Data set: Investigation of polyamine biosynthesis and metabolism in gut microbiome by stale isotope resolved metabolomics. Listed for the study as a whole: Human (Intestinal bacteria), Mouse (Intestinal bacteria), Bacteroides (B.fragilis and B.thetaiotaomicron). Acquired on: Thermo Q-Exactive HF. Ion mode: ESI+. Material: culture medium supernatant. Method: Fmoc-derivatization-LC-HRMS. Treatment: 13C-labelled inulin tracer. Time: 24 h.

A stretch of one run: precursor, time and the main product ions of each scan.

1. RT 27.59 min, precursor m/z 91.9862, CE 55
s above 25% of base peak at m/z 62.6864 / 71.5391 / 73.8889 / 90.4754.

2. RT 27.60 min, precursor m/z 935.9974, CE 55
s above 25% of base peak at m/z 146.0564 / 280.9517 / 307.9371 / 461.3419 / 502.1224 / 622.6740.

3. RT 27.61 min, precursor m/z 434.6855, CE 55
s above 25% of base peak at m/z 83.7914 / 85.9944 / 174.3704 / 184.8727 / 286.6367 / 370.7057.

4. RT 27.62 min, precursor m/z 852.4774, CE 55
s above 25% of base peak at m/z 72.8357 / 83.1422 / 88.3103 / 89.6849 / 93.5944 / 176.7421 / 268.1443 / 346.4983 / 396.6426 / 459.2080 / 592.6773.

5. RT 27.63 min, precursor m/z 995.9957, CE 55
s above 25% of base peak at m/z 125.1695 / 136.1044 / 284.7454 / 414.3155 / 627.0865 / 707.2056.

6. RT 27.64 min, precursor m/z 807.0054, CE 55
s above 25% of base peak at m/z 457.2280 / 509.2003 / 552.9372 / 725.1633.

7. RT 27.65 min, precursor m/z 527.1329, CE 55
s above 25% of base peak at m/z 82.2922 / 88.1189 / 91.6979 / 110.8547.

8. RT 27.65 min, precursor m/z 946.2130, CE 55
s above 25% of base peak at m/z 91.9146 / 176.7847 / 429.9233 / 881.2507 / 913.2109.

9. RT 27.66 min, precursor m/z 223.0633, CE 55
s above 25% of base peak at m/z 78.7697 / 85.6996 / 91.6789 / 92.3958 / 93.0650 / 102.5318 / 113.5213.

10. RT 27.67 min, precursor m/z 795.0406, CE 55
s above 25% of base peak at m/z 104.7716 / 146.3607 / 160.5432 / 162.8793 / 187.4869 / 303.0901 / 428.9872.

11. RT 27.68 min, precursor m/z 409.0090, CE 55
s above 25% of base peak at m/z 54.0786 / 54.5272 / 82.1834 / 165.5637 / 230.0043 / 331.5750.

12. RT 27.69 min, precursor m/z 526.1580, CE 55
s above 25% of base peak at m/z 52.6367 / 56.2009 / 67.2406 / 70.3940 / 76.9475 / 144.6135 / 477.5711.

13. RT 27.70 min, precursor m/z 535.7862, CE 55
s above 25% of base peak at m/z 201.9887 / 306.2636 / 348.2331 / 376.1994 / 465.8168.

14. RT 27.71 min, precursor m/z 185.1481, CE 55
s above 25% of base peak at m/z 51.9068 / 52.0252 / 91.0059 / 158.5303.

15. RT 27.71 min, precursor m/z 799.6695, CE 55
s above 25% of base peak at m/z 57.8684 / 74.7601 / 86.0922 / 136.4352 / 192.5286 / 216.3412 / 491.0712 / 554.5229.

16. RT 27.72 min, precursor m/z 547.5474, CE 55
s above 25% of base peak at m/z 54.7014 / 63.1071 / 69.7487 / 114.1088 / 115.9861 / 127.4749 / 134.5896.

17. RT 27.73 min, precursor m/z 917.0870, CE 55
s above 25% of base peak at m/z 80.7600 / 104.0803 / 108.5265 / 166.0953 / 178.5564 / 192.3703.

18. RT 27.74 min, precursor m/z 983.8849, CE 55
s above 25% of base peak at m/z 71.9704 / 92.8892 / 132.9706 / 151.0608 / 188.9609 / 193.1571 / 417.3973 / 599.9838.

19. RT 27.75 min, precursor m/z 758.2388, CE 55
s above 25% of base peak at m/z 79.8931 / 104.0254 / 203.0847 / 230.2824 / 292.1603 / 294.2411 / 347.0527 / 354.9913 / 404.3224 / 529.0100 / 617.1339.

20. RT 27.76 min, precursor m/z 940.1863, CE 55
s above 25% of base peak at m/z 79.1258 / 108.1557 / 112.1167 / 423.2470 / 868.2277.

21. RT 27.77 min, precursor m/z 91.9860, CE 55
s above 25% of base peak at m/z 50.1824 / 56.2545 / 64.6692 / 68.0946 / 68.8676.

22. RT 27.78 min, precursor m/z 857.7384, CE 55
s above 25% of base peak at m/z 131.8318 / 143.9370 / 152.9592 / 153.1887.

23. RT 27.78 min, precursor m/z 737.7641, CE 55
s above 25% of base peak at m/z 62.0310 / 78.0632 / 100.0042 / 613.1343.

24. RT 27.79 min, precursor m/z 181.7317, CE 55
s above 25% of base peak at m/z 65.2349 / 126.7669.

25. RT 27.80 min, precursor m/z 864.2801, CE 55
s above 25% of base peak at m/z 122.1529 / 142.8539 / 189.0706 / 298.7769 / 314.0670 / 369.7653.

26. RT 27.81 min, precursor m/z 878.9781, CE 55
s above 25% of base peak at m/z 92.0068 / 99.8714 / 120.9078 / 215.8263 / 288.0960 / 292.7167.

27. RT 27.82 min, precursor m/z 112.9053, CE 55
s above 25% of base peak at m/z 58.8725 / 59.3058 / 75.9762 / 81.7677 / 87.5512 / 97.2242 / 104.4391 / 105.3212.

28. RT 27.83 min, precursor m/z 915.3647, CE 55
s above 25% of base peak at m/z 92.0235 / 256.8786 / 304.6831 / 432.0655 / 432.3378 / 528.0063 / 657.0491 / 867.0040.

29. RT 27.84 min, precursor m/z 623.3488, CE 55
s above 25% of base peak at m/z 50.2517 / 51.2544 / 53.1184 / 53.2947 / 54.9947 / 57.0383 / 61.5464 / 159.3944 / 216.5658.

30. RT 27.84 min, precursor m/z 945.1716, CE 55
s above 25% of base peak at m/z 113.8680 / 153.0412 / 237.9010 / 302.8568 / 360.8840.

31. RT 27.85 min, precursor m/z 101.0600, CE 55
s above 25% of base peak at m/z 50.8315 / 51.4514 / 57.4755 / 78.9918.

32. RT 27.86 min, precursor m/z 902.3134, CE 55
s above 25% of base peak at m/z 116.0599 / 119.8355 / 219.9811 / 322.3199 / 362.0407 / 497.7474 / 525.6953 / 537.6169.

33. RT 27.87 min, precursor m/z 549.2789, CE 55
s above 25% of base peak at m/z 105.0135 / 184.9062 / 213.1209 / 328.3676 / 545.6776.

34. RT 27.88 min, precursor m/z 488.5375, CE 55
s above 25% of base peak at m/z 55.0633 / 59.6963 / 61.0964 / 63.7867 / 71.5070 / 80.5639 / 81.3298 / 84.5501 / 95.4137 / 117.6346 / 180.6782 / 203.4342 / 304.8495 / 405.6711.

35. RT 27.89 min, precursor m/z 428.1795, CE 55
s above 25% of base peak at m/z 52.9866 / 84.9505 / 202.8986 / 229.2315 / 284.1893.

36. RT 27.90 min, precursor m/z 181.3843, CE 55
s above 25% of base peak at m/z 54.9699 / 57.4215 / 60.6755 / 62.6124 / 99.4790 / 119.8107 / 141.5441 / 177.9221.

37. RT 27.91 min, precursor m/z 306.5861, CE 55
s above 25% of base peak at m/z 55.0470 / 68.6973 / 74.7524 / 79.1279 / 102.5338 / 284.1349.

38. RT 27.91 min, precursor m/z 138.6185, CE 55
s above 25% of base peak at m/z 51.7628 / 59.0988 / 75.9372 / 76.7570 / 79.0493 / 91.9922 / 94.4816 / 98.4290 / 109.3725 / 123.3358.

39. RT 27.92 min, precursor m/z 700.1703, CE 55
s above 25% of base peak at m/z 118.9613 / 119.8689 / 208.8143 / 329.8228 / 350.7296 / 433.8226.

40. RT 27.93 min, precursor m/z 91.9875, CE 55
s above 25% of base peak at m/z 53.6161 / 55.6267 / 63.4755 / 74.3621 / 76.9079.

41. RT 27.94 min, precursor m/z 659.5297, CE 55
s above 25% of base peak at m/z 59.5409 / 60.6411 / 64.1725 / 83.8216 / 169.5395 / 222.1886 / 586.9130.

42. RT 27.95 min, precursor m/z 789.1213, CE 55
s above 25% of base peak at m/z 73.0849 / 80.2581 / 155.3362 / 168.5369 / 315.7252 / 353.9735.

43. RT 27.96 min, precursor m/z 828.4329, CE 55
s above 25% of base peak at m/z 109.9835 / 152.9946 / 206.8925 / 208.2453 / 240.1262 / 541.8482 / 731.7935.

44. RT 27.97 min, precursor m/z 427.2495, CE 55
s above 25% of base peak at m/z 73.9275 / 198.7854 / 300.8669 / 310.8840 / 338.9297.

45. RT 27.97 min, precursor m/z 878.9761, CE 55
s above 25% of base peak at m/z 151.6045 / 272.3752 / 399.6301 / 518.6816 / 707.8163.

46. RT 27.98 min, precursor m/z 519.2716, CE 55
s above 25% of base peak at m/z 54.0432 / 152.1927 / 166.1059 / 190.9126 / 208.0863.

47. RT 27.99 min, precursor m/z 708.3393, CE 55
s above 25% of base peak at m/z 175.9749 / 267.2087 / 279.6900 / 352.3571 / 476.7898 / 484.0109 / 599.6462.

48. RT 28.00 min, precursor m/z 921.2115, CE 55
s above 25% of base peak at m/z 64.0072 / 95.9633 / 178.4408 / 233.6695 / 308.4628 / 778.5591.

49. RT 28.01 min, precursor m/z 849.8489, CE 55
s above 25% of base peak at m/z 61.0244 / 100.1071 / 164.8262 / 420.7161 / 627.1130.

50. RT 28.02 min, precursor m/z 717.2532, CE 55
s above 25% of base peak at m/z 85.9525 / 317.1404 / 374.3456 / 593.5255 / 621.8344.

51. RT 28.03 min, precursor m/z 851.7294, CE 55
s above 25% of base peak at m/z 96.9455 / 107.0333 / 110.0525 / 306.0044 / 349.8888 / 405.6661 / 462.9927 / 779.3685.

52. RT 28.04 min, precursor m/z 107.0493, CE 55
s above 25% of base peak at m/z 58.6298 / 60.3898 / 64.3490 / 67.9660.

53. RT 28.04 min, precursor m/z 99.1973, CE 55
s above 25% of base peak at m/z 57.1909 / 85.3608 / 95.0770.

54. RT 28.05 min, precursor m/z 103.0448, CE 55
s above 25% of base peak at m/z 56.0885 / 67.8523 / 76.6462.

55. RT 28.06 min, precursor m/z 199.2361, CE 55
s above 25% of base peak at m/z 87.2718 / 99.0316 / 99.8613 / 110.4963 / 141.1288.

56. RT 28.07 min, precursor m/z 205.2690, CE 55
s above 25% of base peak at m/z 59.3385 / 59.9038 / 64.5669 / 78.0460 / 100.3775 / 128.1930.

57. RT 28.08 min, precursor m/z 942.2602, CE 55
s above 25% of base peak at m/z 126.0254 / 502.3829 / 602.4366 / 724.0206 / 736.1625 / 762.0204.

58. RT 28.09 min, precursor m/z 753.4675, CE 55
s above 25% of base peak at m/z 54.7394 / 65.0749 / 72.1106 / 124.7880 / 179.3233 / 194.5618 / 203.4504 / 275.9312 / 306.3722.

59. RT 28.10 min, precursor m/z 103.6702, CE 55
s above 25% of base peak at m/z 50.4635 / 51.4421 / 70.2359 / 73.2236 / 81.2652 / 84.8600.

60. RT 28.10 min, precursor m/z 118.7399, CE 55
s above 25% of base peak at m/z 83.5853 / 88.9615 / 99.8834 / 112.7121 / 115.4335.

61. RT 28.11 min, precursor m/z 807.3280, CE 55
s above 25% of base peak at m/z 59.9823 / 169.1233 / 329.3177 / 483.6778.

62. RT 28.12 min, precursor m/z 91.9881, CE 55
s above 25% of base peak at m/z 51.1335 / 53.4297 / 57.5035 / 58.4146.

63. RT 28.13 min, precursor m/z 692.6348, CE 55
s above 25% of base peak at m/z 56.9871 / 95.0662 / 151.0759 / 227.2017 / 366.8086 / 410.8870 / 419.7279.
